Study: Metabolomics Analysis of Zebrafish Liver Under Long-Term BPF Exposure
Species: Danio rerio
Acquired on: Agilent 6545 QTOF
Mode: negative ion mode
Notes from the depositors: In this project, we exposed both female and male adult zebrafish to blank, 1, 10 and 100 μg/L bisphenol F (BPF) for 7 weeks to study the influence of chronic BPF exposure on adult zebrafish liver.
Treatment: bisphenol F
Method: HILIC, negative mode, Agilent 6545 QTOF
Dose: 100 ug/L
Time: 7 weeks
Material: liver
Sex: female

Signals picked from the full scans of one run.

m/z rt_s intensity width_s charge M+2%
119.0 34 1.3e4 27 - -
136.0 37 4.5e2 18 - -
249.0 38 5.8e4 27 - -
77.0 40 7.3e2 32 - -
101.0 40 4.2e2 17 - -
101.1 41 4.2e2 13 - -
173.0 44 1.7e3 15 - -
166.1 45 2.6e3 20 - -
116.9 45 1.5e3 17 - -
104.0 45 7.8e2 18 - -
169.1 45 6.5e2 15 - -
171.0 45 5.1e2 15 - -
250.0 47 8.2e2 25 - -
336.9 47 6.6e2 14 - -
208.9 47 6.2e2 14 - -
272.9 47 5.6e2 14 - -
83.0 48 6.3e2 17 - -
143.1 50 5.5e2 8 - -
115.1 51 6.6e2 31 - -
509.3 53 4.3e4 5 1 4
507.3 53 1.2e3 6 - -
495.3 53 5.2e2 6 - -
865.5 54 1.2e5 5 1 11
484.3 54 2.7e3 5 1 -
489.3 54 1.3e3 6 - -
337.2 54 1.1e3 6 - -
534.3 54 9.5e2 5 - -
84.0 54 7.4e2 26 - -
441.2 54 5.5e2 6 - -
311.2 55 2.1e4 6 1 4
325.2 55 1.8e4 6 1 5
339.2 55 1.0e4 7 1 -
265.1 55 2.4e3 7 - -
747.5 55 1.9e3 6 1 -
773.5 55 1.8e3 6 1 -
590.4 55 1.6e3 7 - -
473.3 55 1.5e3 6 1 -
383.4 55 1.2e3 7 - -
355.3 55 1.2e3 4 - -
771.5 55 7.5e2 5 - -
745.5 55 4.1e2 5 - -
297.2 56 6.0e3 7 1 -
591.4 56 1.4e3 6 1 -
362.2 56 1.1e3 6 - -
719.5 56 9.3e2 5 1 -
369.3 56 7.4e2 7 - -
315.1 56 4.9e2 7 - -
434.2 56 4.3e2 6 - -
279.2 56 4.2e2 6 - -
327.2 57 1.6e5 6 1 11
284.3 57 1.2e4 4 1 -
605.4 57 1.0e4 6 1 8
307.3 57 1.7e3 6 - -
331.3 57 1.3e3 6 1 -
229.1 57 1.0e3 5 - -
269.2 57 8.6e2 3 - -
311.3 57 5.6e2 6 - -
577.4 57 5.0e2 4 - -
499.3 57 4.1e2 7 - -
255.2 58 2.1e5 5 1 1
281.3 58 8.4e4 6 1 -
883.5 58 7.6e4 5 1 26
881.5 58 7.1e4 5 1 -
279.2 58 3.0e4 6 1 -
834.5 58 2.9e4 5 1 13
806.5 58 1.7e4 6 1 20
855.5 58 1.6e4 5 1 -
301.2 58 1.6e4 7 1 22
879.5 58 7.4e3 5 1 -
857.5 58 6.4e3 5 1 20
909.6 58 2.0e3 6 1 -
832.5 58 1.9e3 6 1 -
907.5 58 1.8e3 6 1 -
905.5 58 1.4e3 6 1 -
305.2 58 1.3e3 7 - -
869.5 58 1.3e3 7 1 -
454.2 58 1.0e3 5 - -
903.5 58 9.1e2 6 1 -
820.5 58 8.3e2 6 - -
297.2 58 6.7e2 7 - -
621.4 58 4.5e2 5 - -
901.5 58 4.4e2 4 - -
929.5 58 4.2e2 4 - -
253.2 59 2.5e3 7 - -
227.2 59 1.9e3 8 - -
277.2 59 1.4e3 8 - -
555.3 59 7.7e2 5 - -
241.2 59 6.8e2 7 - -
129.1 59 4.8e2 7 - -
125.9 59 4.3e2 4 - -
271.2 59 4.1e2 7 - -
293.2 60 1.3e5 5 1 1
654.3 60 8.7e3 5 1 -
355.1 60 2.7e3 5 1 -
626.3 60 1.6e3 5 - -
236.1 60 1.3e3 6 - -
309.2 60 1.2e3 8 - -
269.1 60 8.9e2 6 - -
513.3 60 8.1e2 7 - -
221.2 60 7.4e2 6 - -
299.3 60 5.0e2 7 - -
434.3 60 4.4e2 8 - -
101.1 60 4.1e2 13 - -
515.3 61 5.2e4 6 1 4
429.4 61 6.9e3 6 1 -
697.3 61 5.0e3 4 1 -
312.3 61 2.6e3 6 - -
309.2 61 2.2e3 5 - -
283.2 61 1.4e3 5 - -
536.5 61 1.2e3 5 - -
328.3 61 1.0e3 5 - -
267.2 61 6.6e2 8 - -
248.1 61 5.9e2 8 - -
334.1 61 5.2e2 7 - -
790.5 62 2.2e4 7 1 -
786.5 62 4.8e3 8 1 -
896.6 62 1.3e3 5 1 -
199.2 62 1.2e3 9 - -
812.5 62 4.5e2 6 - -
772.5 62 4.1e2 6 - -
762.5 63 3.5e4 7 1 30
788.5 63 9.7e3 7 1 -
736.5 63 3.8e3 7 1 22
776.5 63 8.8e2 7 1 -
849.6 63 6.9e2 6 - -
336.3 63 5.9e2 8 - -
938.6 64 2.6e3 7 1 -
940.6 64 1.5e3 8 1 27
239.1 64 1.3e3 6 - -
746.5 64 1.3e3 8 - -
760.5 64 9.0e2 8 1 -
814.5 64 7.6e2 9 1 -
716.5 64 5.7e2 6 - -
545.3 64 5.7e2 10 - -
866.6 65 3.8e5 7 1 18
892.6 65 5.4e4 7 1 -
894.6 65 3.0e4 6 1 12
890.6 65 2.4e4 7 1 -
850.6 65 2.3e4 7 1 25
157.1 65 1.5e4 6 1 -
846.6 65 8.4e3 6 1 8
864.5 65 7.2e3 7 1 -
848.6 65 3.6e3 7 1 -
792.5 65 3.4e3 9 1 -
876.6 65 2.7e3 7 1 -
878.6 65 2.5e3 7 1 -
912.5 65 2.5e3 7 1 -
880.6 65 2.4e3 7 1 -
824.5 65 1.9e3 8 1 -
874.6 65 1.6e3 7 1 -
914.6 65 1.5e3 8 1 -
918.6 65 1.3e3 7 1 -
916.6 65 1.3e3 8 1 -
920.6 65 1.2e3 8 1 28
888.5 65 1.1e3 8 1 -
828.6 65 8.2e2 8 1 -
834.6 65 8.2e2 7 - -
830.6 65 8.0e2 6 1 -
820.6 66 9.1e4 7 1 6
840.5 66 2.5e4 7 1 -
818.6 66 2.4e4 7 1 -
844.6 66 9.6e3 7 1 -
804.6 66 5.9e3 7 1 14
171.1 66 5.8e3 7 1 -
816.5 66 1.9e3 9 1 -
802.6 66 1.6e3 7 1 -
794.6 66 1.1e3 7 1 -
826.6 66 8.9e2 8 1 -
832.6 66 5.5e2 7 - -
531.3 68 3.6e5 9 1 4
143.1 68 3.0e3 5 - -
165.0 68 1.8e3 6 - -
529.3 68 1.5e3 9 1 -
183.0 69 7.4e2 13 - -
113.0 70 1.8e4 5 - -
69.0 70 2.6e3 5 - -
230.2 70 4.6e2 4 - -
220.1 71 2.0e3 7 - -
185.0 72 4.0e3 8 1 -
763.6 72 3.4e3 7 1 13
129.1 72 9.8e2 7 - -
378.2 72 4.7e2 4 - -
262.1 72 4.6e2 5 - -
85.0 72 4.2e2 16 - -
129.1 73 2.8e3 8 - -
568.3 73 1.7e3 6 - -
288.3 73 5.3e2 4 - -
524.3 75 1.4e4 5 1 10
617.3 75 3.5e3 5 1 -
619.3 75 1.7e3 6 1 -
568.3 75 1.4e3 4 - -
597.3 75 1.4e3 5 1 -
599.3 75 1.0e3 5 - -
496.3 75 5.1e2 4 - -
628.3 76 4.7e4 4 1 12
584.4 76 3.4e4 4 1 -
480.3 76 1.1e4 4 1 -
612.3 76 2.6e3 5 1 -
498.3 76 2.5e3 5 - -
115.1 76 1.9e3 4 - -
